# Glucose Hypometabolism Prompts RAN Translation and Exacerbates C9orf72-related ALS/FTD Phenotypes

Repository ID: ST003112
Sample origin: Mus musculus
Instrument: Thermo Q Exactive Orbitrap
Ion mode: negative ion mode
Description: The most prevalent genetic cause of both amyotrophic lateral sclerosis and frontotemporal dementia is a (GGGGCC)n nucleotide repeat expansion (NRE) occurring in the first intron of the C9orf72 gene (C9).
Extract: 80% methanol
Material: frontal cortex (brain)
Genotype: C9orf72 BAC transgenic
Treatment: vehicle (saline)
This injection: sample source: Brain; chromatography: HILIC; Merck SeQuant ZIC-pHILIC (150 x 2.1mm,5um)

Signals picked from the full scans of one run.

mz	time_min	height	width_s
378.097	10.49	6.1e4	8
95.025	10.49	5.4e4	23
179.035	10.49	4.7e4	52
404.104	10.49	4.7e4	16
229.071	10.49	3.9e4	24
157.062	10.49	3.4e4	25
336.105	10.49	3.2e4	13
100.040	10.49	3.2e4	19
132.982	10.49	3.1e4	15
278.043	10.49	2.6e4	6
315.022	10.49	2.5e4	10
116.929	10.49	2.4e4	12
138.031	10.49	2.4e4	7
487.178	10.49	2.3e4	10
113.036	10.51	3.1e5	12
540.054	10.51	2.4e5	13
319.027	10.51	1.8e5	15
298.971	10.51	1.7e5	14
787.116	10.51	1.5e5	11
305.062	10.51	1.3e5	10
187.061	10.51	8.1e4	35
248.041	10.51	5.7e4	10
157.006	10.51	4.6e4	28
73.570	10.51	4.3e4	8
226.096	10.51	4.3e4	13
108.045	10.51	4.2e4	57
89.028	10.51	4.1e4	17
266.052	10.51	3.8e4	10
132.043	10.51	3.8e4	7
152.002	10.51	3.5e4	23
119.030	10.51	3.4e4	13
185.045	10.51	3.3e4	8
139.051	10.51	3.0e4	22
256.061	10.51	2.8e4	5
87.045	10.51	2.7e4	11
286.060	10.51	2.5e4	11
235.953	10.53	2.3e5	16
323.073	10.53	2.1e5	10
256.050	10.53	2.0e5	31
375.950	10.53	1.8e5	13
